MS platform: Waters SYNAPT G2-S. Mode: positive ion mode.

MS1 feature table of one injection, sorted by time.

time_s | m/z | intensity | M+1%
294 | 482.164 | 3.9e2 | -
295 | 130.008 | 8.0e2 | -
295 | 233.117 | 5.7e2 | -
295 | 180.986 | 4.1e2 | -
296 | 299.090 | 4.8e2 | -
296 | 194.954 | 3.7e2 | -
298 | 286.201 | 7.5e2 | -
298 | 272.061 | 6.7e2 | -
299 | 141.959 | 6.3e2 | -
300 | 473.231 | 1.3e3 | -
300 | 164.108 | 1.3e3 | -
300 | 417.154 | 9.6e2 | -
300 | 232.093 | 5.5e2 | -
300 | 436.774 | 4.8e2 | -
301 | 463.182 | 1.0e3 | -
301 | 150.091 | 9.6e2 | -
301 | 427.130 | 7.3e2 | -
301 | 194.118 | 6.7e2 | -
301 | 441.203 | 6.0e2 | -
301 | 293.042 | 5.2e2 | -
301 | 149.096 | 4.0e2 | -
301 | 180.103 | 4.0e2 | -
301 | 182.118 | 3.6e2 | -
302 | 411.162 | 3.1e3 | 21
302 | 209.117 | 2.7e3 | 18
302 | 153.055 | 2.6e3 | -
302 | 191.107 | 1.2e3 | -
302 | 107.049 | 9.3e2 | -
302 | 130.066 | 5.0e2 | -
302 | 448.997 | 3.8e2 | -
303 | 200.128 | 6.0e3 | 14
303 | 445.204 | 2.7e3 | -
303 | 440.248 | 2.5e3 | -
303 | 251.161 | 1.6e3 | -
303 | 125.096 | 1.2e3 | -
303 | 295.102 | 1.1e3 | -
303 | 238.076 | 7.2e2 | -
303 | 298.107 | 6.1e2 | -
303 | 222.112 | 5.5e2 | -
303 | 137.988 | 5.1e2 | -
303 | 252.122 | 3.6e2 | -
304 | 244.094 | 3.6e2 | -
305 | 352.019 | 4.6e2 | -
306 | 237.148 | 8.2e2 | -
307 | 433.173 | 8.8e2 | -
308 | 225.110 | 3.5e3 | -
308 | 247.092 | 1.2e3 | -
308 | 272.063 | 9.1e2 | -
310 | 241.075 | 2.7e3 | -
310 | 396.237 | 2.4e3 | -
310 | 443.196 | 1.5e3 | -
310 | 287.118 | 1.4e3 | -
310 | 301.107 | 1.2e3 | -
312 | 240.159 | 2.5e3 | -
312 | 351.016 | 2.3e3 | -
313 | 527.168 | 9.3e2 | -
315 | 116.976 | 1.1e3 | -
316 | 285.075 | 5.1e3 | -
316 | 864.190 | 1.3e3 | -
329 | 344.152 | 4.9e3 | -
337 | 177.164 | 3.6e3 | -
339 | 344.152 | 4.4e3 | -
343 | 279.093 | 1.3e3 | -
345 | 279.156 | 6.8e3 | -
345 | 221.153 | 1.6e3 | -
347 | 304.121 | 3.7e3 | -
351 | 1036.299 | 7.3e3 | -
351 | 1106.316 | 5.1e3 | -
352 | 1099.138 | 6.8e3 | -
352 | 1108.905 | 6.5e3 | -
352 | 1107.549 | 6.5e3 | -
352 | 1103.904 | 5.1e3 | -
353 | 1107.255 | 7.3e3 | 79
353 | 1109.139 | 6.3e3 | -
353 | 1109.078 | 6.3e3 | 78
353 | 1172.709 | 6.1e3 | -
353 | 1038.581 | 5.8e3 | -
353 | 982.809 | 5.8e3 | -
353 | 1176.710 | 5.4e3 | -
353 | 1108.963 | 5.3e3 | -
353 | 1049.412 | 5.1e3 | -
353 | 1099.203 | 4.5e3 | 93
354 | 984.328 | 7.4e3 | -
354 | 1047.576 | 7.4e3 | -
354 | 1168.202 | 7.2e3 | -
354 | 1111.842 | 7.2e3 | -
354 | 892.156 | 7.1e3 | -
354 | 1099.077 | 7.0e3 | -
354 | 1103.956 | 6.6e3 | -
354 | 1037.407 | 6.5e3 | -
354 | 1098.609 | 6.4e3 | -
354 | 1049.298 | 6.1e3 | -
354 | 1103.722 | 6.0e3 | -
354 | 1038.172 | 5.7e3 | 169
354 | 1176.332 | 5.6e3 | 81
354 | 1110.905 | 5.6e3 | -
354 | 1178.458 | 5.1e3 | -
354 | 1047.024 | 5.1e3 | -
354 | 1050.240 | 4.8e3 | -
355 | 1178.583 | 6.7e3 | -
355 | 1168.585 | 6.6e3 | -
355 | 1049.356 | 6.6e3 | -
355 | 1107.491 | 6.4e3 | -
355 | 1109.315 | 6.4e3 | -
355 | 1046.907 | 6.0e3 | 89
355 | 1046.687 | 5.8e3 | -
355 | 1171.956 | 5.8e3 | -
355 | 1178.648 | 5.2e3 | -
357 | 1166.960 | 6.8e3 | -
357 | 1110.958 | 6.6e3 | -
357 | 1109.431 | 6.2e3 | -
357 | 1181.331 | 5.7e3 | -
357 | 1111.022 | 5.5e3 | -
357 | 1049.188 | 5.4e3 | -
377 | 984.749 | 6.7e3 | -
377 | 351.213 | 2.6e3 | -
378 | 982.168 | 1.6e3 | -
379 | 1101.013 | 5.8e3 | -
380 | 1098.067 | 1.3e3 | -
381 | 985.486 | 7.4e3 | -
381 | 1169.514 | 1.8e3 | -
382 | 1181.833 | 6.9e3 | -
382 | 1168.587 | 6.6e3 | -
382 | 1169.011 | 5.7e3 | -
382 | 1039.627 | 1.8e3 | -
383 | 1170.391 | 4.2e3 | -
383 | 1037.007 | 2.6e3 | -
383 | 985.907 | 1.8e3 | -
384 | 1169.637 | 7.0e3 | -
384 | 237.148 | 6.6e3 | -
384 | 1097.900 | 5.7e3 | -
384 | 1166.014 | 5.3e3 | 142
384 | 982.174 | 1.9e3 | -
385 | 1036.906 | 5.6e3 | -
386 | 1101.599 | 6.7e3 | -
386 | 1097.482 | 6.7e3 | -
386 | 1166.333 | 5.3e3 | -
386 | 1097.720 | 4.3e3 | -
386 | 1170.776 | 4.1e3 | -
386 | 1036.681 | 2.1e3 | -
387 | 985.016 | 1.3e3 | -
389 | 936.320 | 6.0e3 | -
389 | 984.853 | 2.6e3 | -
389 | 982.381 | 1.8e3 | -
390 | 1050.637 | 7.2e3 | -
390 | 1100.841 | 6.8e3 | 84
390 | 1101.716 | 6.5e3 | -
390 | 1101.656 | 6.1e3 | -
390 | 1101.365 | 4.3e3 | -
390 | 1040.674 | 1.5e3 | -
390 | 985.382 | 1.4e3 | -
391 | 1040.734 | 1.9e3 | -
391 | 982.220 | 1.4e3 | -
392 | 1100.303 | 5.4e3 | -
393 | 257.157 | 4.2e3 | -
393 | 1101.376 | 1.5e3 | -
394 | 1166.134 | 5.2e3 | -
394 | 1181.834 | 4.4e3 | -
394 | 1169.812 | 2.6e3 | 197
394 | 1040.249 | 2.1e3 | -
395 | 1112.149 | 4.9e3 | 211
395 | 1112.604 | 2.9e3 | -
395 | 1039.371 | 8.0e2 | -
396 | 1169.950 | 5.1e3 | -
396 | 1169.586 | 4.4e3 | -
396 | 1166.395 | 3.5e3 | -
396 | 1101.133 | 1.3e3 | -
396 | 985.858 | 1.3e3 | -
396 | 1039.177 | 1.0e3 | -
397 | 1036.792 | 2.0e3 | -
397 | 1166.320 | 1.9e3 | -
397 | 1050.735 | 1.8e3 | -
397 | 1112.428 | 1.7e3 | -
397 | 1101.258 | 1.4e3 | -
397 | 1036.902 | 1.2e3 | -
397 | 1039.343 | 1.2e3 | -
398 | 1097.731 | 1.8e3 | -
398 | 1166.455 | 1.3e3 | -
398 | 936.463 | 1.2e3 | -
400 | 1050.521 | 5.2e3 | -
400 | 1101.433 | 3.2e3 | -
401 | 1170.074 | 1.4e3 | -
401 | 1101.022 | 1.1e3 | -
401 | 1112.252 | 7.3e2 | -
402 | 332.152 | 2.4e3 | -
402 | 165.127 | 6.1e2 | -
403 | 936.306 | 7.3e2 | -
403 | 1036.458 | 6.8e2 | -
403 | 1182.214 | 5.5e2 | -
405 | 1166.069 | 6.0e3 | -
405 | 1170.019 | 5.4e3 | -
405 | 1169.954 | 5.2e3 | -
405 | 1039.393 | 4.6e3 | -
405 | 1169.135 | 4.4e3 | -
405 | 1166.148 | 4.3e3 | -
405 | 250.178 | 2.4e3 | -
405 | 1101.417 | 2.3e3 | -
405 | 1112.497 | 1.2e3 | -
405 | 982.171 | 8.7e2 | -
406 | 1170.330 | 6.2e3 | -
